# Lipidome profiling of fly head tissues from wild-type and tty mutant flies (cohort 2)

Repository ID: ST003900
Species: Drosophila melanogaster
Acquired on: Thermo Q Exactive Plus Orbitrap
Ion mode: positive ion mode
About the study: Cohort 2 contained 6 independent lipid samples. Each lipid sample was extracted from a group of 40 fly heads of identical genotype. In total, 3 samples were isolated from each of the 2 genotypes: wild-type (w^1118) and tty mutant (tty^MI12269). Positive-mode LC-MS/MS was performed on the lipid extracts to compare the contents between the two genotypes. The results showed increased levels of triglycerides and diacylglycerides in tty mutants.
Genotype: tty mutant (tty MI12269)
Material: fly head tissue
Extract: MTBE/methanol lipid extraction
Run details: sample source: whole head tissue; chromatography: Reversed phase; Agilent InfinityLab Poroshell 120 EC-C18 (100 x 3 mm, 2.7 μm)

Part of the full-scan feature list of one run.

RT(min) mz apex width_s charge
16.70 915.750 1.4e5 7 -
16.70 686.504 1.3e5 58 -
16.71 973.897 7.2e5 11 -
16.71 603.534 4.2e5 13 -
16.71 941.763 2.9e5 16 -
16.71 938.891 2.2e5 12 -
16.71 579.525 1.7e5 14 -
16.72 677.605 8.4e5 12 -
16.72 906.810 2.2e5 11 -
16.72 416.242 2.0e5 3 -
16.72 816.706 1.7e5 23 -
16.72 526.430 1.7e5 6 -
16.72 744.553 1.4e5 14 -
16.74 653.605 2.3e5 17 -
16.74 950.650 1.7e5 11 -
16.75 972.894 9.4e5 12 -
16.75 986.909 7.1e5 10 1
16.75 839.788 4.9e5 10 1
16.75 915.819 2.6e5 14 -
16.75 510.400 1.7e5 12 -
16.75 464.348 1.6e5 24 -
16.75 438.378 1.5e5 9 -
16.75 464.292 1.5e5 6 -
16.75 963.757 2.8e5 13 1
16.75 907.814 2.0e5 11 -
16.76 635.575 2.6e5 14 -
16.76 636.579 2.0e5 6 -
16.76 534.451 1.8e5 5 1
16.77 897.729 4.9e5 17 1
16.77 914.816 3.9e5 12 -
16.77 779.694 2.0e5 27 -
16.77 365.320 1.7e5 16 -
16.77 754.691 1.6e5 5 -
16.80 804.707 1.4e5 18 -
16.81 775.753 2.5e5 12 1
16.81 657.557 1.9e5 12 -
16.82 869.756 9.3e5 11 1
16.82 908.775 4.6e5 11 -
16.82 652.602 3.7e5 18 -
16.82 809.777 2.8e5 9 1
16.82 397.382 1.7e5 14 -
16.82 829.798 1.4e5 15 -
16.85 907.771 5.9e5 11 -
16.85 808.774 4.8e5 10 -
16.85 928.832 4.7e5 10 1
16.85 836.796 3.3e5 10 1
16.85 871.761 2.3e5 12 -
16.86 771.647 2.0e5 31 -
16.87 895.771 5.9e5 10 1
16.87 839.746 1.9e5 10 -
16.87 798.666 1.7e5 37 -
16.87 905.870 1.4e5 8 -
16.90 918.883 1.4e5 15 1
16.91 369.342 1.1e6 10 1
16.91 395.367 6.2e5 13 -
16.91 402.227 3.2e5 105 -
16.91 500.371 2.5e5 91 -
16.91 823.678 1.9e5 29 -
16.91 841.668 1.4e5 30 -
16.93 861.809 9.1e5 11 1
16.93 916.832 8.7e5 19 1
16.93 799.678 4.5e5 35 -
16.93 797.739 1.4e5 13 -
16.94 651.598 3.9e5 10 -
16.94 673.580 3.1e5 11 -
16.94 685.578 3.1e5 9 -
16.95 854.808 4.1e5 9 -
16.95 663.597 2.9e5 8 -
16.95 694.649 2.0e5 10 1
16.95 951.904 1.6e5 12 -
16.95 866.765 1.3e5 9 1
16.95 550.628 1.3e5 18 -
16.96 768.708 4.1e5 24 -
16.96 364.233 4.0e5 190 -
16.96 681.626 3.1e5 7 -
16.96 396.370 2.1e5 11 -
16.96 507.424 1.5e5 180 -
16.96 563.539 1.5e5 13 -
16.96 965.774 1.3e5 10 1
16.96 930.883 1.3e5 13 -
16.98 977.677 3.2e5 11 1
16.98 865.762 2.3e5 9 -
16.98 886.783 1.9e5 13 -
16.99 430.258 7.7e5 200 -
16.99 886.821 5.7e5 13 -
16.99 391.284 4.8e5 327 -
16.99 309.257 4.4e5 11 1
16.99 899.745 3.1e5 10 1
16.99 882.829 2.9e5 9 -
16.99 772.650 1.4e5 31 -
17.00 692.633 3.8e5 14 -
17.00 942.847 1.4e5 19 -
17.01 824.760 1.0e6 33 -
17.01 887.824 3.8e5 13 -
17.01 707.652 2.6e5 12 -
17.02 974.910 8.5e5 11 1
17.02 988.926 5.8e5 11 1
17.02 885.778 5.4e5 12 -
17.02 371.315 5.0e5 315 -
17.02 699.547 1.7e5 11 1
17.02 501.408 1.3e5 60 -
17.04 382.345 2.2e5 10 -
17.05 909.787 1.1e6 12 1
17.05 706.649 4.7e5 13 -
17.05 925.761 1.4e5 10 -
17.05 990.932 1.4e5 13 -
17.05 515.424 1.3e5 41 -
17.06 506.420 3.6e5 323 -
17.06 765.576 2.8e5 15 -
17.06 693.636 2.1e5 13 -
17.06 690.617 1.7e5 11 1
17.07 654.618 1.9e5 10 1
17.08 1000.926 1.6e5 11 -
17.11 826.697 4.4e5 34 -
17.11 957.866 3.5e5 11 -
17.11 434.311 2.8e5 328 -
17.11 797.662 2.7e5 31 -
17.11 800.681 2.7e5 29 -
17.11 935.803 2.4e5 12 1
17.11 895.841 2.1e5 12 -
17.13 383.366 8.0e5 13 1
17.13 956.863 5.2e5 13 -
17.13 897.787 3.6e5 13 1
17.14 827.710 6.5e5 31 -
17.14 665.614 4.4e5 12 -
17.17 383.358 1.1e6 13 -
17.18 311.273 2.0e5 11 -
17.18 709.668 1.5e5 11 -
17.19 836.805 7.3e5 11 -
17.19 880.743 1.8e5 32 -
17.19 701.562 1.7e5 10 1
17.19 853.725 1.1e6 49 1
17.19 828.713 3.8e5 52 -
17.19 852.712 2.2e5 45 -
17.19 869.699 1.6e5 22 -
17.19 309.203 1.5e5 271 -
17.21 825.693 7.6e5 51 -
17.21 837.809 4.6e5 11 -
17.21 668.634 3.8e5 9 1
17.21 708.665 3.1e5 11 -
17.21 673.589 1.6e5 7 -
17.22 379.252 3.8e5 337 -
17.25 944.863 4.0e5 18 -
17.25 851.709 3.7e5 31 -
17.25 867.776 3.5e5 10 1
17.25 932.898 2.2e5 10 -
17.25 923.803 1.7e5 12 -
17.25 838.812 1.5e5 8 -
17.25 409.382 1.5e5 9 -
17.28 888.837 1.3e6 11 -
17.28 945.866 3.2e5 13 -
17.28 893.792 2.7e5 11 1
17.28 800.699 1.6e5 12 -
17.29 933.902 1.4e5 10 -
17.30 304.248 3.9e5 333 -
17.31 889.840 9.0e5 11 1
17.31 696.606 3.3e5 15 -
17.31 372.361 3.2e5 12 -
17.31 1027.998 2.7e5 9 1
17.31 313.288 2.3e5 9 -
17.32 478.389 2.6e5 299 -
17.32 432.332 1.5e5 312 -
17.33 703.708 8.5e5 15 1
17.33 881.836 3.4e5 10 1
17.33 658.651 2.1e5 11 -
17.33 386.377 1.4e5 11 -
17.34 449.330 1.2e6 155 -
17.34 976.926 5.0e5 10 1
17.34 1002.941 3.7e5 11 -
17.34 366.264 3.4e5 338 -
17.34 1026.994 3.0e5 10 -
17.34 990.941 3.0e5 10 -
17.34 431.262 2.7e5 89 -
17.34 1016.957 2.1e5 10 -
17.34 371.366 1.5e5 11 -
17.34 372.319 1.4e5 308 -
17.37 911.803 7.0e5 11 1
17.37 1003.945 2.7e5 10 -
17.37 397.374 2.2e5 12 -
17.37 991.945 2.1e5 11 -
17.37 392.287 1.4e5 318 -
17.37 762.635 1.4e5 13 -
17.38 697.610 2.0e5 15 -
17.39 1017.960 1.4e5 11 -
17.39 915.856 1.4e5 12 -
17.40 934.870 9.6e5 12 -
17.40 937.818 6.9e5 13 1
17.40 699.604 5.4e5 15 1
17.40 960.888 4.5e5 16 -
17.40 1005.709 1.5e5 12 -
17.40 1028.957 1.3e5 11 1
17.43 914.852 2.0e5 15 -
17.44 388.342 1.5e5 314 -
17.45 963.834 3.3e5 11 1
17.49 984.895 4.4e5 12 1
17.49 420.319 1.4e5 292 -
17.51 419.315 4.6e5 313 -
17.54 360.180 2.7e5 318 -
17.54 750.558 1.6e5 311 -
17.55 665.623 5.2e5 10 1
